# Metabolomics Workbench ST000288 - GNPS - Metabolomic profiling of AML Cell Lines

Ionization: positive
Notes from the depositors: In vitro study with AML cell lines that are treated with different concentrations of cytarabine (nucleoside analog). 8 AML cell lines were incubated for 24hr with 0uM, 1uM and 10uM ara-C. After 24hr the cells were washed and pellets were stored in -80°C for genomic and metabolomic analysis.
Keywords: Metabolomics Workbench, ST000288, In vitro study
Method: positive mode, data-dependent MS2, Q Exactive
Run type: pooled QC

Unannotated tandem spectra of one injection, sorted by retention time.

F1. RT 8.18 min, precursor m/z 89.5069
(56.9653,1000)
(72.0811,23)
(72.9372,83)
(79.0180,74)
(87.0043,341)

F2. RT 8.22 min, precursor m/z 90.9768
(56.9652,1000)
(79.0181,72)
(88.0233,121)

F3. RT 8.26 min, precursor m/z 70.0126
(50.8112,33)
(54.9665,29)
(56.9652,1000)
(57.3151,28)
(67.5101,346)

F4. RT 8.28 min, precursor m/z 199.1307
(55.9348,113)
(58.0657,14)
(74.0966,23)
(88.9687,35)
(90.9484,19)
(114.9719,197)
(125.0031,62)
(125.9616,128)
(128.9510,521)
(135.9457,165)
(146.9617,572)
(153.9560,278)
(158.9616,154)
(176.0122,18)
(176.9727,75)
(199.1310,1000)

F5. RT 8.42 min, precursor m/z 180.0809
(51.8942,45)
(56.9652,211)
(64.0332,42)
(78.8886,42)
(82.9346,46)
(92.0857,60)
(111.9685,250)
(123.0807,78)
(125.0580,47)
(126.1144,50)
(129.9790,180)
(140.0680,357)
(157.9731,61)
(180.0809,1000)

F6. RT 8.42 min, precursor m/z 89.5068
(56.9652,1000)
(72.9373,82)
(79.0180,109)
(87.0042,384)

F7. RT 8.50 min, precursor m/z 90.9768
(56.9652,1000)
(79.0180,74)
(88.0233,116)

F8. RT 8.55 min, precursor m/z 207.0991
(73.0651,40)
(84.9599,1000)
(102.9704,299)
(120.9812,83)
(125.9863,123)
(143.9972,393)
(162.0073,78)
(191.0900,24)

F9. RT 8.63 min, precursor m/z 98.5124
(56.9653,310)
(57.0452,650)
(72.9374,147)
(79.0181,22)
(87.0043,1000)
(90.9480,66)
(96.0095,306)
(97.0099,33)

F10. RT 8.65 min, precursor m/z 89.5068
(56.9652,1000)
(72.0813,46)
(72.9374,82)
(79.0182,66)
(87.0042,395)

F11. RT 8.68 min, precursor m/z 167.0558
(84.9599,168)
(102.9706,38)
(111.0208,1000)
(139.0522,172)
(167.0558,53)

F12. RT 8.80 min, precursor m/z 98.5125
(56.9652,276)
(57.0451,765)
(58.0291,38)
(72.9373,134)
(87.0042,1000)
(90.9478,80)
(96.0095,249)

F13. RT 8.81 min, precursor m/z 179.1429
(56.9652,96)
(89.0598,66)
(98.9843,235)
(116.1327,42)
(130.0287,42)
(155.9752,75)
(159.1955,42)
(179.1428,1000)

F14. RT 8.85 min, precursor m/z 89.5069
(56.9652,1000)
(72.0812,35)
(72.9373,115)
(79.0183,87)
(87.0043,452)

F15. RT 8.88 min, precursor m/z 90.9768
(56.9653,1000)
(77.0171,29)
(79.0180,57)
(88.0234,111)

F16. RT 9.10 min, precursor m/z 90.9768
(56.9652,1000)
(79.0180,63)
(88.0233,119)

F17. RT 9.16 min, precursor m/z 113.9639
(62.0240,34)
(69.0702,44)
(71.0294,1000)
(72.9374,544)
(80.0346,503)
(90.9479,215)
(91.0013,202)
(96.0812,34)
(99.0062,29)
(108.9586,80)

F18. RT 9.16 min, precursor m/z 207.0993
(84.9599,1000)
(102.9705,219)
(120.9809,101)
(125.9861,148)
(143.9971,277)
(155.9755,43)
(162.0074,29)
(207.0993,296)

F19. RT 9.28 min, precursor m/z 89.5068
(56.9652,1000)
(71.0689,21)
(72.0445,37)
(72.0808,32)
(72.9373,111)
(79.0180,89)
(87.0042,433)

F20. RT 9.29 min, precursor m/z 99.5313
(55.0547,36)
(56.9652,521)
(57.0451,1000)
(60.0445,34)
(72.9373,57)
(77.0130,38)
(79.0182,30)
(87.0041,351)
(88.0045,75)
(88.0233,211)
(96.0093,79)
(97.0097,240)

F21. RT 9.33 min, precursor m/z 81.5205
(56.9652,1000)

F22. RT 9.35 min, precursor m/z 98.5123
(56.9652,249)
(57.0452,1000)
(58.0290,37)
(72.9374,94)
(77.9989,26)
(79.0544,29)
(87.0043,873)
(90.9479,74)
(96.0094,266)
(97.0098,69)

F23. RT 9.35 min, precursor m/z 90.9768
(56.9652,1000)
(79.0180,92)
(88.0233,101)

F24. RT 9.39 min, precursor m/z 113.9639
(71.0294,1000)
(72.9373,380)
(80.0346,419)
(90.9481,195)
(91.0014,121)
(91.9999,32)
(99.0061,57)
(108.9582,29)

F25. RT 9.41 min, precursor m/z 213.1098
(81.9213,71)
(88.0757,78)
(92.0848,77)
(149.9405,151)
(186.0917,137)
(187.9718,68)
(213.1101,1000)

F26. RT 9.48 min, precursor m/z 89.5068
(56.9652,1000)
(72.0448,33)
(72.0809,34)
(72.9375,131)
(74.9756,23)
(79.0181,122)
(87.0042,368)

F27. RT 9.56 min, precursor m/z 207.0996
(84.9599,1000)
(102.9704,221)
(120.9811,125)
(125.9865,179)
(143.9971,310)
(155.9751,29)
(162.0076,79)
(165.1137,26)

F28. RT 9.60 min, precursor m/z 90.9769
(56.9653,1000)
(79.0181,102)
(88.0234,130)

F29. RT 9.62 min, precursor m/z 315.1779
(102.0916,400)
(103.0765,55)
(226.7515,61)
(294.9968,54)
(315.1781,1000)

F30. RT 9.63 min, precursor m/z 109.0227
(72.9373,29)
(77.9989,54)
(86.0066,136)
(87.0043,1000)
(90.9480,21)
(95.0120,27)
(96.0096,234)

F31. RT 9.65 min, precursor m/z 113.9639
(62.0242,32)
(71.0293,1000)
(72.9373,406)
(80.0346,564)
(90.0009,24)
(90.9477,217)
(91.0015,179)
(92.0001,22)
(108.9586,37)

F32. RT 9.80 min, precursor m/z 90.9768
(56.9652,1000)
(79.0182,91)
(88.0233,102)

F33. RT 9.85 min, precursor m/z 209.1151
(55.8974,46)
(81.0468,46)
(84.9598,1000)
(102.9706,195)
(125.9867,74)
(143.9971,232)
(150.0662,76)
(167.0808,58)
(168.0770,558)

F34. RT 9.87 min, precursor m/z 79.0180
(56.7733,32)
(56.9653,1000)
(60.0447,31)
(63.3869,29)
(63.9979,37)
(67.5101,187)
(69.9255,31)
(71.1428,27)
(76.5155,356)

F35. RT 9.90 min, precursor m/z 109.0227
(77.9987,54)
(86.0065,110)
(87.0042,1000)
(95.0118,24)
(96.0095,211)

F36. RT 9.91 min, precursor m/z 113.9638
(62.0241,23)
(69.0702,21)
(71.0293,1000)
(72.9373,206)
(80.0346,550)
(90.9480,110)
(91.0013,156)
(99.0064,32)
(108.9583,30)

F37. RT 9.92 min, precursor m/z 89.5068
(53.9823,26)
(56.9652,1000)
(60.9226,24)
(72.0448,29)
(72.0809,42)
(72.9374,68)
(79.0181,65)
(87.0045,256)

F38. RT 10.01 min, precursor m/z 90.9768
(56.9653,1000)
(79.0181,62)
(88.0234,125)

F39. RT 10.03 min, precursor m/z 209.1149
(84.9598,1000)
(85.9633,52)
(102.9705,239)
(120.9811,69)
(143.9961,162)
(148.1837,42)
(156.9603,42)
(162.0077,91)
(167.0813,84)
(168.0768,538)

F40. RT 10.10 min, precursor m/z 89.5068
(56.9653,1000)
(72.0811,59)
(72.9374,122)
(87.0043,525)

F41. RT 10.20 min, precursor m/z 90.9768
(56.9652,1000)
(79.0181,68)
(88.0233,98)

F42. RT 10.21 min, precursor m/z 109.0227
(72.9373,27)
(77.9988,42)
(86.0066,110)
(87.0043,1000)
(90.9479,24)
(95.0120,28)
(96.0095,225)

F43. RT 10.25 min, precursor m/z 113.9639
(69.0702,22)
(71.0294,1000)
(72.9374,201)
(80.0346,567)
(90.9478,117)
(91.0015,160)
(99.0062,24)
(108.9584,24)

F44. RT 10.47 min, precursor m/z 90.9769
(56.9652,1000)
(62.9820,24)
(74.9756,22)
(79.0181,32)
(88.0232,79)

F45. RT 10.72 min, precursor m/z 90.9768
(56.9652,1000)
(74.9755,22)
(79.0180,98)
(88.0234,154)

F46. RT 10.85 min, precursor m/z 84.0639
(56.0499,1000)
(61.5842,150)
(75.7194,151)
(81.8234,151)

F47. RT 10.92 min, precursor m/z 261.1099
(55.9343,36)
(90.9766,59)
(117.8772,41)
(261.1093,1000)

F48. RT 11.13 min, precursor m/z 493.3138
(91.1217,45)
(181.0682,47)
(184.0740,155)
(241.9478,47)
(386.7100,48)
(493.3143,1000)

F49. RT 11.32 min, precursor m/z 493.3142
(68.0106,31)
(139.0159,37)
(176.8689,35)
(184.0737,195)
(277.0054,30)
(493.3146,1000)

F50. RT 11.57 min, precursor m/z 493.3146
(70.9515,33)
(184.0740,206)
(193.8820,31)
(493.3149,1000)

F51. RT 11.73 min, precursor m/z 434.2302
(59.0319,174)
(61.0109,63)
(73.0468,115)
(75.0264,127)
(77.0419,832)
(79.0212,109)
(91.0575,1000)
(92.0860,52)
(93.0369,589)
(95.0161,112)
(105.0729,216)
(119.0893,65)
(240.2468,52)
(324.3120,64)
(378.8763,55)
(419.7937,68)

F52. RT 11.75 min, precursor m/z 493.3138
(50.0628,15)
(67.9330,17)
(116.9868,17)
(137.9255,17)
(184.0737,134)
(197.8024,16)
(326.8395,18)
(493.3147,1000)

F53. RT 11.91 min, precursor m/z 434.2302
(59.0315,239)
(61.0108,216)
(73.0469,196)
(75.0263,119)
(77.0419,943)
(79.0213,306)
(91.0576,1000)
(92.0861,55)
(93.0368,920)
(95.0162,109)
(105.0734,315)
(201.2289,55)
(313.8759,57)

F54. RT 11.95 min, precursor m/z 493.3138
(53.8332,20)
(84.9196,18)
(93.8194,19)
(125.6167,18)
(133.2006,18)
(184.0734,129)
(193.6783,22)
(358.5896,23)
(493.3142,1000)

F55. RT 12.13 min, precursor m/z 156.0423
(74.0967,144)
(90.9482,38)
(92.0851,64)
(113.0461,257)
(113.9639,54)
(115.9648,37)
(116.1275,35)
(130.0631,180)
(131.9747,54)
(139.0490,59)
(156.0421,1000)

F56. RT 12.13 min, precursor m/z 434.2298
(57.9493,35)
(59.0317,61)
(61.0109,173)
(73.0470,187)
(75.0264,166)
(77.0419,692)
(79.0211,295)
(91.0576,1000)
(93.0370,700)
(95.0162,59)
(105.0735,296)
(119.0890,55)
(133.1041,36)
(205.1073,46)
(207.1582,42)
(340.0386,37)

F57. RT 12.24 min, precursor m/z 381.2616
(147.8705,62)
(160.8780,67)
(171.0630,138)
(338.0197,63)
(381.2604,1000)

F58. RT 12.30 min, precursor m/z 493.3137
(92.0792,21)
(142.0606,10)
(184.0740,112)
(233.1096,10)
(493.3144,1000)

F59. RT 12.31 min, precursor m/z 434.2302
(52.9185,32)
(59.0316,146)
(61.0108,138)
(73.0470,167)
(75.0264,203)
(77.0420,868)
(79.0212,318)
(81.0008,35)
(83.0856,53)
(91.0576,1000)
(92.0568,48)
(93.0369,931)
(95.0162,158)
(105.0736,365)
(119.0887,36)
(293.7844,31)
(327.0809,32)
(332.0567,44)

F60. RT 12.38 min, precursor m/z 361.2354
(79.9752,25)
(353.8706,32)
(361.2354,1000)

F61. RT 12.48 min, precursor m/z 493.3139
(184.0735,177)
(219.2644,12)
(313.3629,13)
(377.2405,13)
(385.9052,11)
(448.1897,11)
(493.3143,1000)

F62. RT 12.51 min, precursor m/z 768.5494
(57.0704,40)
(71.0859,46)
(83.0856,21)
(95.0856,41)
(184.0738,108)
(341.3044,74)
(376.2597,1000)
(377.2631,112)

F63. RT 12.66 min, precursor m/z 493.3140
(60.0807,8)
(86.0968,17)
(102.0899,8)
(184.0737,255)
(249.2594,10)
(270.7814,11)
(307.8257,10)
(484.8551,10)
(493.3144,1000)

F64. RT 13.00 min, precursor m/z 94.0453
(59.5216,207)
(59.6985,37)
(68.5268,147)
(71.0294,1000)
(71.5298,175)
(80.0346,479)
(82.5377,42)

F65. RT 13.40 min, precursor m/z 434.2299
(59.0316,135)
(61.0109,140)
(62.9902,38)
(69.0702,42)
(73.0471,165)
(75.0263,255)
(77.0420,805)
(79.0212,265)
(81.0006,49)
(83.0858,53)
(91.0576,1000)
(93.0369,812)
(95.0160,81)
(97.1015,43)
(105.0733,265)
(119.0893,88)
(133.1047,42)
(195.0230,20)

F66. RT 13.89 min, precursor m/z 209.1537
(57.0703,11)
(59.0586,9)
(84.9599,11)
(131.1536,9)
(150.0667,46)
(168.0770,276)
(209.1540,1000)

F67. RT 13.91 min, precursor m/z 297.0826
(74.9310,260)
(95.0858,290)
(224.0681,266)
(283.0309,1000)

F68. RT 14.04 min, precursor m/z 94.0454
(68.0658,108)
(71.0294,1000)
(80.0348,424)

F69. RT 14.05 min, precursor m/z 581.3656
(61.0732,41)
(162.8525,41)
(184.0739,103)
(267.8375,60)
(359.7651,44)
(480.3753,46)
(581.3672,1000)

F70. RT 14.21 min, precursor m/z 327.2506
(57.0703,47)
(58.9060,26)
(70.9852,26)
(71.0862,32)
(109.1015,31)
(145.1224,36)
(187.9987,29)
(327.2508,1000)

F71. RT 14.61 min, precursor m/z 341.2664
(141.1517,38)
(210.2314,37)
(283.2638,78)
(295.8858,41)
(296.2951,571)
(297.2993,69)
(341.2668,1000)

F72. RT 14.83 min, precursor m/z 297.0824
(91.0576,353)
(150.9180,219)
(156.1649,199)
(161.0964,267)
(226.8450,227)
(252.2922,206)
(281.0534,430)
(283.0305,1000)

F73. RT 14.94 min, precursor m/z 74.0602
(56.0500,463)
(57.0340,14)
(57.0452,41)
(58.0654,11)
(74.0603,1000)

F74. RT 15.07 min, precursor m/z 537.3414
(60.0521,33)
(264.2694,256)
(285.0115,42)
(443.7199,38)
(506.9882,40)
(537.3412,1000)
